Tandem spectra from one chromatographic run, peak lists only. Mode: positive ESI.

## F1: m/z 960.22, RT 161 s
(150.07,456)|(339.18,4990)
(340.19,1858)|(341.16,583)
(341.20,2798)|(357.20,485)
(420.18,1252)|(421.19,468)
(503.23,514)|(644.01,10000)
(645.03,981)|(722.73,404)
(823.82,410)|(945.46,490)

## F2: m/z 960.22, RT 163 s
(339.18,4849)|(340.19,1401)
(341.20,3032)|(342.21,499)
(343.22,773)|(357.20,1726)
(488.85,533)|(622.03,734)
(644.01,10000)|(645.01,1838)
(646.01,482)|(748.60,499)
(945.48,454)

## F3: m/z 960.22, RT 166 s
(280.86,345)|(339.18,5654)
(340.19,1174)|(341.20,3413)
(342.20,350)|(343.21,654)
(357.19,1230)|(358.20,721)
(622.03,674)|(644.01,10000)
(645.02,1698)|(646.02,381)

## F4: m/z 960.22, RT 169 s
(158.94,465)|(226.94,426)
(339.18,5796)|(340.19,1278)
(341.20,3557)|(343.21,852)
(357.19,626)|(550.80,491)
(644.01,10000)|(645.02,2344)
(727.87,510)|(957.54,458)

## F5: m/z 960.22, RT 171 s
(337.17,654)|(339.18,7285)
(339.27,599)|(340.18,1136)
(341.20,2927)|(343.20,592)
(357.20,1005)|(358.19,565)
(622.03,978)|(644.01,10000)
(645.01,1660)|(754.25,517)
(956.53,1040)|(957.53,627)

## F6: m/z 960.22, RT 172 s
(339.18,4551)|(340.18,1827)
(341.19,1946)|(342.20,1009)
(343.18,348)|(357.20,1818)
(358.20,353)|(380.20,363)
(590.86,348)|(622.02,640)
(644.01,10000)|(645.02,1526)
(646.02,814)

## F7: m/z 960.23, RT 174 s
(337.26,408)|(339.18,5552)
(340.19,1138)|(341.20,2754)
(342.21,558)|(357.20,1190)
(358.20,448)|(396.26,379)
(566.79,431)|(644.01,10000)
(645.01,1407)

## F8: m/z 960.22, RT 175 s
(339.18,4810)|(340.19,1164)
(341.19,2886)|(342.20,500)
(357.20,817)|(358.20,776)
(503.10,411)|(622.02,482)
(644.01,10000)|(645.02,1193)

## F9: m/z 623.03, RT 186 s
(289.93,659)|(331.94,1129)
(351.95,815)|(393.96,2023)
(413.97,1106)|(415.97,1076)
(455.98,1683)|(457.98,538)
(475.99,1729)|(477.99,3091)
(540.00,8711)|(541.01,1087)
(558.01,2866)|(623.03,10000)

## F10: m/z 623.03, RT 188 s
(331.94,1058)|(351.95,863)
(353.95,479)|(393.96,2115)
(395.96,516)|(413.97,1255)
(415.97,1266)|(455.98,1869)
(475.99,2083)|(477.99,3029)
(540.00,9079)|(541.01,1041)
(558.02,2862)|(623.03,10000)

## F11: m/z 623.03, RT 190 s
(289.93,537)|(331.94,1001)
(351.95,669)|(393.96,1856)
(413.97,1335)|(415.97,1065)
(455.98,1536)|(457.98,563)
(475.99,1786)|(477.99,3057)
(540.00,8126)|(541.01,909)
(558.02,2802)|(623.03,10000)

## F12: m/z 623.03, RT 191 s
(289.93,618)|(331.94,1025)
(351.95,923)|(393.96,1810)
(413.97,1323)|(415.97,1091)
(455.98,1617)|(457.98,628)
(475.99,2110)|(477.98,3374)
(540.00,8433)|(541.01,1010)
(558.02,2918)|(623.03,10000)

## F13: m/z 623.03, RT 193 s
(289.93,655)|(331.94,945)
(351.95,826)|(393.96,2002)
(413.97,1121)|(415.97,1114)
(455.98,1769)|(457.98,601)
(475.99,2009)|(477.99,3497)
(540.00,9041)|(541.01,1090)
(558.01,2939)|(623.03,10000)

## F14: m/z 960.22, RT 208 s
(90.95,995)|(339.19,5039)
(340.18,1048)|(341.20,2185)
(342.20,704)|(355.18,636)
(357.19,995)|(473.50,494)
(644.01,10000)|(645.01,1123)

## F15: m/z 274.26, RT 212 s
(76.94,321)|(84.93,403)
(88.05,847)|(99.96,609)
(102.06,458)|(106.06,1544)
(158.91,1136)|(170.94,353)
(176.91,339)|(204.91,563)
(212.22,421)|(212.93,453)
(256.25,1782)|(274.26,10000)

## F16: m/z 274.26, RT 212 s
(84.93,395)|(88.05,1030)
(98.96,491)|(99.96,787)
(158.91,534)|(170.94,259)
(206.96,324)|(210.94,361)
(230.23,244)|(234.87,330)
(256.25,1519)|(257.25,466)
(268.94,256)|(274.26,10000)

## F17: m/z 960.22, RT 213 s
(158.94,715)|(166.07,465)
(339.18,3550)|(340.16,479)
(340.19,625)|(341.20,2854)
(343.21,757)|(357.20,687)
(365.28,618)|(644.01,10000)
(645.02,1674)

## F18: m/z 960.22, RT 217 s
(80.92,447)|(158.95,540)
(339.18,3621)|(340.18,746)
(341.20,2194)|(342.21,860)
(632.82,467)|(644.01,10000)
(645.02,1013)

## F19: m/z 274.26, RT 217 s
(84.93,817)|(88.05,1223)
(106.06,1550)|(130.98,272)
(158.91,359)|(170.94,242)
(188.90,231)|(206.96,283)
(211.96,228)|(229.98,426)
(230.23,467)|(256.25,1632)
(257.25,225)|(274.26,10000)

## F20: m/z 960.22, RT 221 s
(339.18,5381)|(340.19,703)
(341.20,1610)|(342.20,846)
(355.06,417)|(357.19,622)
(644.01,10000)|(645.01,1244)
(958.52,585)

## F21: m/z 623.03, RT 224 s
(289.93,702)|(331.94,1146)
(351.95,679)|(353.95,484)
(393.96,1871)|(413.97,1305)
(415.97,1092)|(455.98,1728)
(475.99,1714)|(477.99,2861)
(540.00,8244)|(541.01,968)
(558.02,2708)|(623.03,10000)

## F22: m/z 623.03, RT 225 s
(289.93,587)|(331.94,823)
(351.95,687)|(353.95,421)
(393.96,1725)|(413.97,1071)
(415.97,1166)|(455.98,1368)
(475.99,1674)|(477.99,2992)
(540.00,7924)|(541.01,821)
(558.01,2585)|(623.03,10000)

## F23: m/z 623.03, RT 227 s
(289.93,639)|(331.94,1068)
(351.95,819)|(353.95,509)
(393.96,1918)|(413.97,1358)
(415.97,1144)|(455.98,1738)
(475.99,1943)|(477.98,3687)
(540.00,8221)|(541.01,1054)
(558.01,2591)|(623.03,10000)

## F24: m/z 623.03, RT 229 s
(289.93,492)|(331.94,1073)
(351.95,649)|(393.96,1694)
(413.97,1166)|(415.97,1074)
(455.98,1414)|(457.98,528)
(475.99,1903)|(477.99,3480)
(540.00,8040)|(541.01,793)
(558.01,2492)|(623.03,10000)

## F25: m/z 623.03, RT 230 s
(289.93,562)|(331.94,1006)
(351.95,742)|(393.96,1846)
(413.97,1075)|(415.97,1252)
(455.98,1717)|(457.98,523)
(475.99,1859)|(477.98,2942)
(540.00,9007)|(541.01,1044)
(558.02,2768)|(623.03,10000)

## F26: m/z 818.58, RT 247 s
(114.07,2920)|(142.06,9478)
(196.11,4133)|(197.12,645)
(227.16,2351)|(255.16,5337)
(256.16,792)|(340.25,4097)
(341.25,1208)|(453.34,10000)
(454.34,2524)|(566.42,9316)
(567.43,4397)|(568.41,492)

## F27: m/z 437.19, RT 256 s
(180.91,859)|(188.90,675)
(314.85,491)|(320.92,511)
(325.98,484)|(337.10,655)
(373.12,662)|(375.66,505)
(391.13,2278)|(392.15,450)
(409.15,1091)|(416.17,491)
(437.19,10000)

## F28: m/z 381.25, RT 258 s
(95.06,331)|(171.04,4207)
(173.06,826)|(188.90,331)
(276.99,405)|(290.47,391)
(297.48,420)|(327.50,420)
(339.18,1320)|(343.12,554)
(381.25,10000)

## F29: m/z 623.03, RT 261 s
(289.93,689)|(331.94,799)
(351.95,744)|(393.96,1736)
(413.97,1071)|(415.97,1276)
(455.98,1866)|(457.98,484)
(475.99,1807)|(477.99,3173)
(540.00,8142)|(541.01,1025)
(558.01,2786)|(623.03,10000)

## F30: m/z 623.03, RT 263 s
(289.93,550)|(331.95,844)
(351.95,754)|(393.96,1776)
(413.97,1239)|(415.97,1124)
(455.98,1591)|(457.98,505)
(475.99,2129)|(477.99,3028)
(540.00,8372)|(541.01,967)
(558.01,2621)|(623.03,10000)

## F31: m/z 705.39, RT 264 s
(304.91,442)|(343.12,656)
(437.19,502)|(622.05,736)
(644.01,3582)|(705.39,10000)

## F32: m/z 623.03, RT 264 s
(289.93,667)|(331.94,1148)
(351.95,707)|(393.96,2097)
(413.97,1471)|(415.97,1318)
(455.98,1700)|(457.98,627)
(475.99,2052)|(477.99,3391)
(540.00,8851)|(541.01,931)
(558.02,3050)|(623.03,10000)

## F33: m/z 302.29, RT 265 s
(70.03,468)|(88.05,819)
(102.06,366)|(106.06,708)
(115.07,237)|(130.98,222)
(148.99,222)|(150.99,429)
(157.08,303)|(167.01,270)
(171.09,261)|(284.28,1570)
(285.28,513)|(302.29,10000)

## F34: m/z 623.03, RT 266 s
(289.93,632)|(331.94,956)
(351.95,550)|(353.95,523)
(393.96,1550)|(413.97,1276)
(415.97,1247)|(455.98,1710)
(475.99,1860)|(477.98,3304)
(540.00,8716)|(541.01,1037)
(558.01,2779)|(623.03,10000)

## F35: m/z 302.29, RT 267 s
(84.93,581)|(88.05,820)
(102.06,1148)|(106.06,1442)
(107.06,684)|(130.98,1046)
(147.09,1039)|(148.99,554)
(169.00,684)|(197.11,574)
(201.11,581)|(236.91,485)
(284.28,2576)|(302.29,10000)

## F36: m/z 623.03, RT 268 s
(269.92,584)|(331.94,1094)
(351.95,707)|(393.96,2050)
(413.97,1110)|(415.97,1191)
(455.98,1778)|(457.98,612)
(475.99,2243)|(477.99,3295)
(540.00,8281)|(541.01,956)
(558.01,3129)|(623.03,10000)

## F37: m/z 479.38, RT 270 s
(70.03,254)|(95.06,356)
(98.03,367)|(109.07,262)
(112.05,461)|(116.04,1918)
(117.05,273)|(158.06,1727)
(402.30,711)|(403.29,347)
(405.16,386)|(420.30,3103)
(421.31,1139)|(479.38,10000)

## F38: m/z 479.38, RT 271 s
(70.03,334)|(88.04,387)
(93.04,304)|(112.05,959)
(116.04,5225)|(158.06,3257)
(159.06,499)|(175.10,278)
(356.28,260)|(402.29,1184)
(403.30,443)|(420.30,3774)
(421.31,858)|(479.38,10000)

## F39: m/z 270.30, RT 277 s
(102.10,190)|(130.98,163)
(132.90,134)|(135.98,95)
(160.90,108)|(184.19,367)
(186.20,3120)|(187.21,255)
(227.23,98)|(270.30,10000)

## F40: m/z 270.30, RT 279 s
(85.07,74)|(100.08,66)
(102.10,398)|(184.19,372)
(186.20,3081)|(187.20,462)
(226.24,89)|(270.30,10000)

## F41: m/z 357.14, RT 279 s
(121.08,543)|(158.99,563)
(205.95,563)|(253.42,461)
(293.90,550)|(331.18,516)
(331.21,631)|(332.18,597)
(357.14,10000)|(357.20,1004)

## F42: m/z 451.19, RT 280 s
(276.99,928)|(351.12,1947)
(369.13,2502)|(385.10,690)
(387.14,2915)|(389.14,864)
(405.15,10000)|(406.16,2534)
(421.12,1664)|(423.17,9712)
(424.17,2791)|(426.14,1006)
(444.15,1656)|(446.17,858)

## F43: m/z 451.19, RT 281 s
(351.12,2031)|(369.14,2795)
(383.09,919)|(387.14,2239)
(401.10,867)|(403.12,978)
(405.16,10000)|(406.15,2683)
(421.13,2957)|(423.17,8071)
(424.17,1409)|(426.13,882)
(444.15,1409)|(446.18,1875)

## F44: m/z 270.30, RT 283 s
(100.08,107)|(102.10,231)
(130.97,162)|(160.96,96)
(171.10,106)|(184.19,292)
(185.19,148)|(186.20,2188)
(187.21,375)|(226.24,121)
(270.21,103)|(270.30,10000)

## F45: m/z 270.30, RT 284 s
(102.10,432)|(114.89,171)
(130.98,181)|(144.90,203)
(158.17,307)|(158.90,169)
(184.19,249)|(186.20,2269)
(187.21,410)|(210.43,162)
(270.30,10000)

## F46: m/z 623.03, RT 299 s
(289.93,466)|(331.94,1061)
(351.95,725)|(393.96,1891)
(413.97,1304)|(415.96,1263)
(455.98,1657)|(457.98,575)
(475.99,1687)|(477.99,3112)
(540.00,8257)|(541.01,905)
(558.01,2987)|(623.03,10000)

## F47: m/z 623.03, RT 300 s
(289.93,505)|(331.94,920)
(351.95,633)|(393.96,1804)
(413.97,876)|(415.97,975)
(455.98,1714)|(457.98,458)
(475.99,1811)|(477.98,3008)
(540.00,8134)|(541.01,866)
(558.02,2447)|(623.03,10000)

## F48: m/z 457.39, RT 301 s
(70.03,315)|(73.99,234)
(88.05,232)|(112.05,521)
(116.04,3447)|(158.06,1802)
(175.12,250)|(265.24,215)
(282.27,266)|(380.31,1962)
(381.31,503)|(398.32,3406)
(399.32,983)|(457.39,10000)

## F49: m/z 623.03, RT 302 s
(289.93,501)|(331.94,794)
(351.95,601)|(393.96,1679)
(413.97,1284)|(415.97,1143)
(455.98,1597)|(457.98,483)
(475.99,2024)|(477.99,3141)
(540.00,7933)|(541.01,786)
(558.02,2635)|(623.03,10000)

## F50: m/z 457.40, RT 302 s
(70.03,668)|(71.02,442)
(112.05,648)|(116.04,3354)
(158.06,2827)|(380.31,2123)
(381.31,859)|(383.15,635)
(398.32,3860)|(399.32,1678)
(401.16,452)|(419.17,842)
(437.18,787)|(457.39,10000)

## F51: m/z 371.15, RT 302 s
(214.04,403)|(247.92,726)
(270.46,944)|(276.47,717)
(280.47,708)|(282.27,833)
(288.47,375)|(289.47,407)
(289.98,514)|(297.48,583)
(305.49,472)|(307.48,856)
(317.49,731)|(371.16,10000)

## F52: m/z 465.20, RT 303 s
(365.14,1390)|(366.14,895)
(383.15,1682)|(384.15,1086)
(397.10,920)|(401.16,3499)
(419.17,10000)|(420.17,3665)
(435.14,1365)|(437.18,9795)
(438.19,1670)|(441.16,1054)
(458.16,1213)|(460.20,1276)

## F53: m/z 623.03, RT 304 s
(289.93,667)|(331.94,987)
(351.95,993)|(393.96,2153)
(413.97,1154)|(415.97,1265)
(455.98,1833)|(457.98,690)
(475.99,1957)|(477.99,3382)
(540.00,9214)|(541.01,995)
(558.02,2959)|(623.03,10000)

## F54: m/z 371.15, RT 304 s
(58.93,512)|(91.02,512)
(100.94,1116)|(243.92,530)
(249.45,561)|(276.47,1189)
(279.46,543)|(280.47,512)
(282.26,1890)|(288.47,665)
(297.48,1744)|(297.98,518)
(329.19,762)|(371.16,10000)

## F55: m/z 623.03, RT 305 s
(289.93,683)|(331.94,1085)
(351.95,697)|(393.96,1807)
(413.97,1320)|(415.97,1162)
(455.98,1802)|(457.98,566)
(475.99,1927)|(477.99,3206)
(540.00,8240)|(541.01,917)
(558.01,2981)|(623.03,10000)

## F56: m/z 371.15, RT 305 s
(106.97,561)|(150.96,431)
(247.92,472)|(264.47,650)
(270.46,732)|(276.47,1181)
(279.47,614)|(280.47,697)
(288.47,514)|(297.48,1400)
(298.47,756)|(308.48,656)
(326.49,573)|(371.16,10000)

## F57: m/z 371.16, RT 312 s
(224.92,786)|(247.92,683)
(270.46,651)|(270.96,635)
(276.47,1017)|(279.47,715)
(288.47,1334)|(289.47,739)
(297.48,3567)|(307.48,1327)
(313.93,1263)|(328.50,1422)
(355.94,691)|(371.16,10000)

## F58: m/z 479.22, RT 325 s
(379.15,2003)|(380.16,834)
(393.11,848)|(415.17,1968)
(433.19,10000)|(434.19,1617)
(449.16,1960)|(450.17,777)
(451.20,7607)|(452.20,1504)
(453.19,784)|(456.17,862)
(456.20,963)|(474.22,1910)

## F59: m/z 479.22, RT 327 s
(385.17,913)|(395.12,905)
(397.17,3083)|(413.13,1488)
(415.17,2861)|(416.17,1464)
(433.19,10000)|(434.19,3000)
(435.19,1094)|(449.16,2805)
(451.20,4531)|(452.20,2064)
(474.22,1110)|(475.22,1011)

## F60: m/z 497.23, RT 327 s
(160.90,553)|(379.15,2666)
(385.17,836)|(397.16,1964)
(415.18,3413)|(433.19,10000)
(439.09,560)|(451.20,3525)
(452.20,538)|(477.21,657)

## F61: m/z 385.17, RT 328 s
(91.02,472)|(206.91,685)
(312.30,453)|(313.40,506)
(385.17,10000)|(385.28,612)

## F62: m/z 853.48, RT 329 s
(226.93,393)|(248.91,339)
(385.17,801)|(853.48,10000)
(853.60,673)

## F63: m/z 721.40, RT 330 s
(158.94,495)|(304.91,351)
(346.88,386)|(385.17,1534)
(688.92,346)|(721.39,10000)

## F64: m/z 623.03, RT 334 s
(290.91,470)|(331.94,789)
(351.95,671)|(393.96,1954)
(413.97,1291)|(415.97,1118)
(455.98,1696)|(457.98,488)
(475.99,1867)|(477.99,3200)
(540.00,8833)|(541.01,872)
(558.01,2996)|(623.03,10000)

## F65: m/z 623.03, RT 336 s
(289.93,572)|(331.94,1017)
(351.95,735)|(393.96,2038)
(413.97,1477)|(415.97,1246)
(455.98,1729)|(457.98,438)
(475.99,1743)|(477.99,2965)
(540.00,8771)|(541.01,974)
(558.02,2814)|(623.03,10000)

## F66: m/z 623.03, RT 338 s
(289.93,506)|(331.94,963)
(351.95,769)|(393.96,2358)
(413.97,1249)|(415.97,1116)
(455.98,1675)|(457.98,549)
(475.99,1869)|(477.98,3057)
(540.00,8317)|(541.01,1010)
(558.02,2993)|(623.03,10000)

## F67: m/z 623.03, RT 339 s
(289.93,600)|(331.94,1044)
(351.95,832)|(393.96,2166)
(413.97,1211)|(415.97,970)
(455.98,1616)|(457.98,587)
(475.99,1867)|(477.99,3390)
(540.00,8827)|(541.01,950)
(558.01,2879)|(623.03,10000)

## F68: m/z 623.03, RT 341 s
(289.93,551)|(331.94,996)
(351.95,819)|(393.96,1981)
(413.97,1464)|(415.97,1163)
(455.98,1689)|(457.98,490)
(475.99,2072)|(477.99,3656)
(540.00,9010)|(541.01,840)
(558.01,3140)|(623.03,10000)

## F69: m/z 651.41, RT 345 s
(255.11,493)|(651.41,10000)

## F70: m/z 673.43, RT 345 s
(133.06,641)|(360.22,338)
(398.89,477)|(607.39,646)
(607.89,395)|(673.43,10000)

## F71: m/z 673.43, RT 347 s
(262.91,742)|(503.09,482)
(622.03,590)|(670.41,514)
(671.44,571)|(673.43,10000)

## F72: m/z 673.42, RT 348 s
(262.91,428)|(330.89,558)
(355.17,398)|(357.19,654)
(436.03,446)|(673.43,10000)

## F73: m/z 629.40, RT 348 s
(133.06,320)|(288.90,339)
(434.86,325)|(479.09,344)
(565.20,320)|(627.37,344)
(629.40,10000)

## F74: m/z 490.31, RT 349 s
(144.05,459)|(220.92,459)
(331.20,712)|(373.22,446)
(391.17,404)|(487.29,911)
(487.36,1225)|(488.36,471)
(490.31,10000)

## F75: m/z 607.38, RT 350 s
(200.94,525)|(368.90,312)
(384.85,359)|(395.87,312)
(604.88,539)|(605.42,781)
(607.38,10000)

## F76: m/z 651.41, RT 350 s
(89.03,287)|(155.08,274)
(378.91,291)|(651.41,10000)

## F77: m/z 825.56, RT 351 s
(226.94,191)|(825.56,10000)

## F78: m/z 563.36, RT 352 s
(133.06,511)|(288.91,598)
(298.89,401)|(313.99,424)
(316.89,511)|(480.84,413)
(561.14,627)|(561.40,523)
(563.36,10000)

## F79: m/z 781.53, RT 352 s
(157.06,178)|(304.90,88)
(781.21,86)|(781.53,10000)

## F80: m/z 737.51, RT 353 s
(262.91,125)|(570.85,76)
(644.02,97)|(652.94,76)
(737.50,10000)

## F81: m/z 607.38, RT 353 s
(200.93,315)|(605.42,10000)
(607.38,4695)

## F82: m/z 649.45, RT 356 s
(89.03,602)|(196.09,453)
(200.93,521)|(328.08,507)
(579.02,602)|(649.24,548)
(649.45,10000)

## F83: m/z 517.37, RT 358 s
(517.30,235)|(517.37,10000)

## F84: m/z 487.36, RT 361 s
(172.10,481)|(365.13,374)
(485.11,404)|(487.36,10000)

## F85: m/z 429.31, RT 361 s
(180.91,524)|(311.18,532)
(367.18,1049)|(427.20,672)
(429.31,10000)

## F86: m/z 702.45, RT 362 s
(172.09,1268)|(226.93,928)
(304.90,580)|(383.06,880)
(384.09,457)|(385.06,553)
(633.37,471)|(644.02,4543)
(702.34,566)|(702.44,10000)

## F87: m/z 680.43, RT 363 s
(359.11,812)|(361.12,769)
(384.87,536)|(622.02,572)
(640.04,614)|(677.44,544)
(677.92,621)|(680.43,10000)

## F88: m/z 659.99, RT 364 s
(272.90,641)|(388.84,515)
(658.42,10000)|(659.93,630)

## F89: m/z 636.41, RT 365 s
(133.06,491)|(226.94,534)
(262.90,424)|(633.15,825)
(633.40,437)|(633.45,546)
(634.15,1602)|(636.15,946)
(636.41,10000)

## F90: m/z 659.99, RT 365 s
(251.00,514)|(341.20,521)
(344.22,563)|(388.89,486)
(405.86,486)|(622.84,570)
(658.42,10000)

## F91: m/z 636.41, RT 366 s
(85.07,450)|(304.89,484)
(570.86,826)|(600.91,457)
(633.15,1022)|(633.45,1707)
(634.15,1122)|(634.44,571)
(634.47,585)|(636.14,887)
(636.41,10000)

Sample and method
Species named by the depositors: Rivulariaceae
Instrument: maXis
Preparation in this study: Cyanobacteria extracts and SPE fractions; UltiMate 3000 UPLC, Kinetex 1.7 um C18 column (50x2.1 mm), maXis Impact HD Q-TOF, ESI.
Sample: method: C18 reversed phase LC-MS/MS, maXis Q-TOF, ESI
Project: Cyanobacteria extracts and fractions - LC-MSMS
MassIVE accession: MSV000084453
